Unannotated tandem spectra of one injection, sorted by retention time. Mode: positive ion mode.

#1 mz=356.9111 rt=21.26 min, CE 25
80.9491 | 7%
90.9776 | 68%
95.0863 | 7%
168.0166 | 5%
220.9356 | 100%
220.9579 | 9%
229.1726 | 10%
247.2417 | 7%
288.9234 | 39%
311.2958 | 10%

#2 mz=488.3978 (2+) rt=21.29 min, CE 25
81.0699 | 12%
81.1937 | 13%
95.0863 | 20%
98.2570 | 11%
110.9239 | 12%
155.2244 | 10%
159.1016 | 12%
201.0104 | 12%
215.1286 | 46%
280.4696 | 9%
313.2745 | 77%
347.7163 | 12%
453.3634 | 100%

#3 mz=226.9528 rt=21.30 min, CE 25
84.9605 | 6%
90.9776 | 100%
93.0706 | 3%
100.1125 | 3%
107.0862 | 3%
113.9646 | 3%
121.1028 | 2%
123.0813 | 3%
125.0970 | 4%
131.9750 | 2%
139.0756 | 3%
143.9978 | 4%
158.9646 | 15%
163.1122 | 4%
167.0713 | 5%
173.0964 | 2%
181.0867 | 3%
181.1228 | 3%
186.0587 | 5%
189.1127 | 4%
191.1071 | 4%
209.1181 | 3%

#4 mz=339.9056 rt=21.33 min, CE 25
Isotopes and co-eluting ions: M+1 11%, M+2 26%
95.0869 | 65%
97.1022 | 62%
203.2574 | 57%
279.2322 | 100%

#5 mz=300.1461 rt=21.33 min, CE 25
89.0604 | 4%
133.0868 | 3%
180.0562 | 2%
194.7694 | 2%
216.9518 | 6%
228.8205 | 3%
228.8429 | 4%
234.9615 | 7%
248.8804 | 2%
283.1758 | 3%
300.1454 | 100%

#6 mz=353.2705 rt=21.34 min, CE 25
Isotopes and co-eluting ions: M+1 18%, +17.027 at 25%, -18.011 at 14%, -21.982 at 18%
77.9576 | 25%
81.0708 | 32%
90.9772 | 40%
95.0864 | 62%
97.1017 | 40%
109.1019 | 41%
121.1017 | 25%
123.0921 | 27%
144.8886 | 27%
164.9213 | 34%
261.2220 | 33%
279.1213 | 29%
279.2313 | 38%
306.9052 | 25%
309.0355 | 28%
329.9217 | 25%
353.2694 | 100%

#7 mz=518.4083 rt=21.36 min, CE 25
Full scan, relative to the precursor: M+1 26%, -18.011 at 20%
90.9774 | 13%
100.9695 | 12%
189.1133 | 26%
221.8749 | 13%
227.1284 | 52%
245.1397 | 47%
313.2741 | 81%
341.2680 | 18%
483.3728 | 100%

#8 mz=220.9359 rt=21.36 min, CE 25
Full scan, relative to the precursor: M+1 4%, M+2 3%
90.9776 | 100%
203.1077 | 2%

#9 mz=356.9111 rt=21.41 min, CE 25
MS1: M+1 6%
90.9776 | 75%
95.0868 | 7%
220.9351 | 100%
226.8920 | 7%
244.9015 | 7%
288.9232 | 54%
311.2949 | 16%
339.2955 | 7%

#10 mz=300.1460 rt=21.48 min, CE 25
79.0549 | 2%
89.0609 | 4%
95.0862 | 2%
211.9833 | 2%
216.9514 | 7%
234.9628 | 7%
283.1778 | 3%
300.1454 | 100%

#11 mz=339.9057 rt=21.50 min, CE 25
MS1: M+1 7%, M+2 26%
84.9762 | 51%
92.1194 | 54%
97.1015 | 60%
152.9491 | 57%
170.9594 | 68%
197.2122 | 56%
279.2329 | 100%
290.0786 | 61%

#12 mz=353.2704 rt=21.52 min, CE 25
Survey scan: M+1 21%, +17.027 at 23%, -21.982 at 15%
81.0708 | 46%
82.9093 | 23%
90.9776 | 53%
95.0861 | 43%
97.1019 | 22%
109.1022 | 35%
121.1023 | 29%
123.1175 | 29%
131.1067 | 23%
137.0613 | 25%
149.1331 | 23%
168.0005 | 25%
185.0019 | 22%
230.9147 | 28%
233.2252 | 27%
279.2313 | 45%
306.9080 | 53%
353.2679 | 100%

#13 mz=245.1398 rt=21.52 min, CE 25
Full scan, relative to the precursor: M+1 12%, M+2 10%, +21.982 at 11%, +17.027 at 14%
81.0713 | 15%
83.0865 | 14%
97.1021 | 38%
107.0861 | 10%
110.9298 | 12%
111.0449 | 16%
111.0814 | 15%
113.9649 | 13%
121.1024 | 17%
125.0612 | 9%
125.0970 | 77%
133.1020 | 14%
143.0712 | 9%
143.1083 | 10%
147.1175 | 22%
171.1019 | 11%
189.1131 | 100%
227.1291 | 26%
245.1376 | 94%

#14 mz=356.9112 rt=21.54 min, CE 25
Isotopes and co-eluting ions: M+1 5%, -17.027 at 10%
90.9777 | 60%
95.0859 | 7%
220.9355 | 100%
244.9003 | 9%
288.9232 | 33%
311.2944 | 16%

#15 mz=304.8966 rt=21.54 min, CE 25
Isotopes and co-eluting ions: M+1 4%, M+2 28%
87.0879 | 4%
90.9776 | 100%
106.9517 | 9%
149.1353 | 6%
230.0145 | 9%
230.0388 | 6%
236.9096 | 8%

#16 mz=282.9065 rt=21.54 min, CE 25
81.0708 | 51%
83.0862 | 42%
89.0607 | 100%
95.0866 | 84%
97.1021 | 46%
107.0863 | 34%
109.1023 | 76%
113.0967 | 30%
121.1022 | 44%
125.0971 | 29%
133.0868 | 49%
149.1335 | 32%
159.1174 | 39%
232.9295 | 64%
247.1707 | 87%
247.2037 | 28%
247.2405 | 29%
250.9398 | 47%
265.1803 | 92%
265.2170 | 59%

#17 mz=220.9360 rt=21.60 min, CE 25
90.9776 | 100%
175.1121 | 2%

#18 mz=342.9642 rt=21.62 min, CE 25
81.0707 | 35%
83.0868 | 34%
97.1016 | 29%
105.0346 | 34%
109.1022 | 30%
149.1296 | 26%
163.0766 | 100%
300.2633 | 37%

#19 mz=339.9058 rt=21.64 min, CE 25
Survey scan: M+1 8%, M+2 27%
81.0707 | 61%
99.1213 | 54%
144.8890 | 59%
152.9485 | 59%
170.9582 | 89%
230.0480 | 89%
230.0699 | 59%
279.2343 | 100%
307.8382 | 54%

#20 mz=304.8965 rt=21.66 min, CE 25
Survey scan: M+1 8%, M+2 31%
90.9777 | 100%
106.9511 | 13%
167.2038 | 7%
203.0470 | 7%
228.7947 | 12%
236.9067 | 8%
258.8843 | 9%
258.9274 | 7%
283.9486 | 9%

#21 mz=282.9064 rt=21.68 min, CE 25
81.0708 | 56%
83.0869 | 40%
89.0606 | 68%
93.0711 | 32%
95.0866 | 60%
109.1018 | 87%
121.1022 | 57%
133.0874 | 58%
133.1016 | 33%
135.1175 | 46%
149.1336 | 44%
201.1667 | 34%
219.1767 | 38%
228.8394 | 57%
232.9292 | 68%
241.1438 | 33%
247.1709 | 92%
247.2424 | 30%
250.9409 | 50%
265.1814 | 100%
265.2180 | 72%

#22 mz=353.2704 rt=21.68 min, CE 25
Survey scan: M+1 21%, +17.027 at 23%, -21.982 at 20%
81.0710 | 36%
90.9774 | 47%
95.0863 | 56%
109.1023 | 29%
135.1175 | 33%
182.1731 | 23%
197.0003 | 23%
275.2040 | 24%
279.2337 | 50%
306.9066 | 25%
353.2682 | 100%

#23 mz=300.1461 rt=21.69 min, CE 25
89.0605 | 4%
116.8509 | 2%
216.9522 | 5%
234.9620 | 7%
258.1791 | 4%
265.2166 | 3%
300.1455 | 100%

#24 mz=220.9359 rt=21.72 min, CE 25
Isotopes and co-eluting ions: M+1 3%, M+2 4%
90.9776 | 100%

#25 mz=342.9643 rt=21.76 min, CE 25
78.9156 | 21%
83.0868 | 22%
105.0346 | 26%
110.9300 | 24%
129.9731 | 21%
163.0765 | 100%
227.1520 | 62%
266.9345 | 23%

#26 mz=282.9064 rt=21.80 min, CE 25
81.0708 | 48%
89.0606 | 75%
95.0864 | 81%
97.1022 | 33%
109.1021 | 64%
111.0812 | 31%
119.0868 | 33%
121.1024 | 47%
123.1179 | 31%
133.0868 | 67%
133.1013 | 37%
135.1174 | 43%
141.1268 | 37%
219.1740 | 30%
232.9284 | 50%
237.1859 | 31%
247.1705 | 100%
247.2427 | 33%
250.9398 | 57%
265.1448 | 33%
265.1804 | 83%
265.2179 | 56%

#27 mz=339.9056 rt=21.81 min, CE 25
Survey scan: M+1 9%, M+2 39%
81.0707 | 55%
109.1024 | 70%
279.2340 | 100%

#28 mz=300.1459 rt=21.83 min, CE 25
89.0603 | 3%
133.0867 | 3%
180.8514 | 2%
216.9516 | 5%
229.8527 | 4%
234.9627 | 4%
300.1456 | 100%

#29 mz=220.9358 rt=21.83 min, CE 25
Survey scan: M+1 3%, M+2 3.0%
90.9775 | 100%
133.1018 | 2%

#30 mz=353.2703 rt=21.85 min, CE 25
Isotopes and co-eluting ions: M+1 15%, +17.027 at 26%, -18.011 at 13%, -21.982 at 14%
81.0190 | 29%
90.9778 | 51%
95.0866 | 56%
107.0868 | 29%
109.1015 | 34%
135.1177 | 45%
137.1347 | 32%
205.9004 | 27%
227.0651 | 34%
261.2212 | 29%
279.2323 | 38%
353.2685 | 100%

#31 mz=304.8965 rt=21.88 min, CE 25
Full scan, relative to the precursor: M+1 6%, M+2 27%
90.9777 | 100%
93.0706 | 10%
132.0999 | 10%
132.1636 | 8%
155.0726 | 10%

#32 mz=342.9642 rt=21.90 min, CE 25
105.0344 | 26%
144.8811 | 32%
147.1172 | 24%
163.0768 | 100%
274.9433 | 29%
282.1703 | 23%
300.2628 | 24%

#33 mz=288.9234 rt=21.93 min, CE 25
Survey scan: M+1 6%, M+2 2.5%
90.9776 | 100%
220.9356 | 55%
220.9606 | 2%

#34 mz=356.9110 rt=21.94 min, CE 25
90.9776 | 62%
95.0865 | 7%
171.9841 | 8%
220.9353 | 100%
275.9458 | 6%
288.9227 | 33%
311.2948 | 13%

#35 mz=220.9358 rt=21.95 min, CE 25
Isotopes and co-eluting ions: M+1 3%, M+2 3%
90.9776 | 100%
203.1069 | 3%

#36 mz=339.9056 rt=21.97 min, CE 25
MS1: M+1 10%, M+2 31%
81.0709 | 56%
83.0861 | 41%
95.0866 | 40%
135.1157 | 45%
170.9598 | 52%
279.2341 | 100%

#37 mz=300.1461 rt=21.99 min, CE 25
80.0979 | 2%
89.0606 | 3%
96.0902 | 2%
123.1174 | 2%
171.9748 | 2%
216.9533 | 4%
228.8409 | 4%
234.9624 | 5%
257.9783 | 3%
265.2143 | 3%
300.1458 | 100%

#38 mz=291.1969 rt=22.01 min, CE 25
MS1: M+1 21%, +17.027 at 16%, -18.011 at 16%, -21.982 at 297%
90.9776 | 21%
159.0287 | 10%
165.0923 | 15%
179.1075 | 12%
193.1239 | 12%
227.1061 | 10%
227.1786 | 10%
245.1921 | 28%
263.2019 | 11%
265.9076 | 8%
273.1848 | 25%
291.1959 | 100%

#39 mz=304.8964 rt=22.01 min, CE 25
83.0592 | 6%
84.0422 | 6%
90.9776 | 100%
107.0875 | 6%
120.8491 | 6%
148.1702 | 6%
230.0130 | 7%
236.9071 | 11%

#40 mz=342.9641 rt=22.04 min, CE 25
81.0710 | 36%
83.0863 | 32%
105.0340 | 41%
110.9338 | 37%
163.0763 | 100%
227.1470 | 84%

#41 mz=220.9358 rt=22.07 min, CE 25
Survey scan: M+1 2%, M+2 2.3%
90.9776 | 100%
95.0865 | 2%
119.0867 | 2%

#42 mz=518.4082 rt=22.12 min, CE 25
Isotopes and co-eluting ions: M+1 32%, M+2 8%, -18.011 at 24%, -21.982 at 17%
189.1130 | 19%
213.8006 | 11%
220.9333 | 12%
227.1287 | 44%
245.1388 | 50%
313.2745 | 65%
330.7933 | 13%
341.2690 | 17%
483.3712 | 100%

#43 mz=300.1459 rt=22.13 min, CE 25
75.0162 | 2%
89.0605 | 6%
124.9636 | 2%
133.0860 | 3%
144.8902 | 3%
216.9513 | 5%
229.2200 | 3%
234.9612 | 8%
265.1841 | 4%
265.2167 | 3%
300.1456 | 100%

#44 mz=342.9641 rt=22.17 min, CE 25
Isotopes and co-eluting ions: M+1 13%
82.9456 | 34%
90.9778 | 37%
97.1021 | 30%
105.0341 | 36%
110.9188 | 29%
110.9271 | 33%
163.0757 | 100%
195.1345 | 25%
208.0816 | 29%
228.8521 | 53%

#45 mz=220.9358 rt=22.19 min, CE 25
90.9776 | 100%
179.9042 | 2%

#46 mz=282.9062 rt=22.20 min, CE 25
81.0707 | 87%
83.0859 | 43%
85.0374 | 26%
89.0606 | 79%
93.0709 | 35%
95.0867 | 60%
97.1018 | 38%
109.1016 | 59%
119.0864 | 38%
121.1014 | 49%
133.0868 | 44%
133.1020 | 36%
135.1175 | 56%
149.1322 | 38%
219.1759 | 41%
232.9286 | 94%
237.1861 | 37%
247.1706 | 72%
250.9403 | 51%
265.1797 | 100%
265.2122 | 50%

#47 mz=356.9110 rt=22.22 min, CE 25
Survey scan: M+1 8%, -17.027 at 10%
90.9775 | 61%
97.1021 | 7%
190.8285 | 8%
218.0232 | 6%
220.9355 | 100%
226.8909 | 8%
230.0246 | 14%
244.9028 | 9%
288.9232 | 40%
300.7272 | 7%
311.2959 | 18%

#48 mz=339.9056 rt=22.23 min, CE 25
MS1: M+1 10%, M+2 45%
95.0858 | 52%
97.0731 | 47%
144.8835 | 56%
152.9477 | 79%
168.0373 | 52%
279.2321 | 100%

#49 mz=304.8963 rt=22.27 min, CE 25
90.9777 | 100%
103.0562 | 9%
106.0122 | 9%
106.9516 | 13%
222.8978 | 11%
236.9089 | 13%
268.7150 | 11%

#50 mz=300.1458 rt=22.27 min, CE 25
77.0574 | 2%
89.0607 | 3%
124.1356 | 2%
144.8773 | 3%
156.1026 | 2%
216.9505 | 7%
234.9624 | 7%
265.1794 | 3%
269.9023 | 2%
300.1454 | 100%

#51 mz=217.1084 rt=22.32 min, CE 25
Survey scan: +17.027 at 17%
78.0835 | 3%
80.9486 | 9%
81.0707 | 3%
83.0868 | 3%
90.9775 | 4%
97.0656 | 3%
109.1019 | 3%
110.9199 | 3%
111.0449 | 17%
119.0858 | 3%
119.1481 | 3%
121.1029 | 4%
125.0602 | 4%
129.0557 | 6%
133.1020 | 4%
143.0712 | 21%
147.1176 | 6%
155.0711 | 32%
161.0818 | 7%
173.0819 | 29%
199.0972 | 5%
217.1065 | 100%

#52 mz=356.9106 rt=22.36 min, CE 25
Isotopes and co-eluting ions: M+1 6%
90.9775 | 52%
110.9280 | 7%
220.9354 | 100%
230.0251 | 13%
244.9033 | 8%
276.8684 | 7%
288.9207 | 39%
292.2699 | 6%

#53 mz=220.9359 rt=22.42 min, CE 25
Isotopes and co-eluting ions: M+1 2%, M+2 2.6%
90.9776 | 100%

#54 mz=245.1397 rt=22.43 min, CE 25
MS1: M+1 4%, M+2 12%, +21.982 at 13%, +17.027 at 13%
83.0865 | 13%
93.0706 | 10%
97.1022 | 49%
107.0866 | 11%
110.9225 | 14%
111.0449 | 11%
113.9644 | 12%
123.9560 | 12%
125.0968 | 82%
139.0761 | 16%
161.0805 | 13%
163.1487 | 10%
185.0824 | 14%
189.1133 | 100%
206.8253 | 9%
227.1275 | 20%
230.8105 | 15%
245.1384 | 100%

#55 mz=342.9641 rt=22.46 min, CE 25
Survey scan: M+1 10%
95.0863 | 39%
105.0351 | 30%
109.8680 | 28%
124.0627 | 27%
153.0682 | 24%
163.0766 | 100%
229.0465 | 51%

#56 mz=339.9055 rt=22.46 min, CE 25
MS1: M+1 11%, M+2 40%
81.0707 | 51%
182.8437 | 43%
221.9445 | 42%
279.2329 | 100%

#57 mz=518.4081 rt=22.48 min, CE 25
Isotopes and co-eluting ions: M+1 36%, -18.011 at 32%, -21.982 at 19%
125.0973 | 17%
189.1135 | 23%
227.1290 | 34%
245.1389 | 54%
270.1698 | 11%
313.2757 | 51%
341.2679 | 19%
483.3688 | 100%

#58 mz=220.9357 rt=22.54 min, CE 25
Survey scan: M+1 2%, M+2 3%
90.9776 | 100%
203.1814 | 2%

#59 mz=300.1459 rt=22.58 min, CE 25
81.0702 | 2%
89.0601 | 2%
110.9207 | 2%
133.0864 | 3%
216.9512 | 3%
232.0310 | 2%
234.9613 | 5%
238.7677 | 2%
247.1712 | 3%
263.7993 | 3%
265.2209 | 3%
276.8719 | 3%
300.1456 | 100%

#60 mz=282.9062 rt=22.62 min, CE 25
81.0707 | 44%
89.0607 | 81%
95.0863 | 58%
109.1022 | 52%
123.1174 | 47%
133.0862 | 56%
134.0806 | 33%
144.9649 | 38%
163.1484 | 37%
227.2817 | 66%
232.9275 | 77%
247.1701 | 93%
265.1809 | 100%
265.2161 | 73%

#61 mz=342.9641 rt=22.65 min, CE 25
81.0704 | 37%
95.0857 | 34%
163.0762 | 100%

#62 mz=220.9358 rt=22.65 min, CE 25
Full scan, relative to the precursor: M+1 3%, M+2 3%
90.9775 | 100%
179.9036 | 3%
203.1801 | 2%

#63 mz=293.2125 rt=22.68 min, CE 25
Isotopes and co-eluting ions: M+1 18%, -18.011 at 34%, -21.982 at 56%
81.0708 | 9%
90.9777 | 12%
93.0706 | 7%
95.0864 | 12%
109.1021 | 9%
121.1024 | 8%
123.1180 | 8%
131.0859 | 7%
135.0809 | 8%
135.1172 | 7%
149.0966 | 12%
163.1129 | 11%
165.1286 | 12%
177.0912 | 7%
177.1288 | 7%
224.9288 | 10%
229.1974 | 7%
247.2068 | 23%
257.1904 | 10%
275.2019 | 87%
275.2747 | 7%
293.2102 | 100%

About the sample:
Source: Mus musculus
Mass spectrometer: Thermo Q Exactive Plus Orbitrap
Study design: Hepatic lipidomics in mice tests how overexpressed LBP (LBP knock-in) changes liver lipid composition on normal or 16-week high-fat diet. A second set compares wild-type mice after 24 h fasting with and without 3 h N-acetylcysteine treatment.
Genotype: wild type
Method: positive mode, reversed phase C18
Time: 16 weeks
Material: liver
Treatment: normal diet
Dataset: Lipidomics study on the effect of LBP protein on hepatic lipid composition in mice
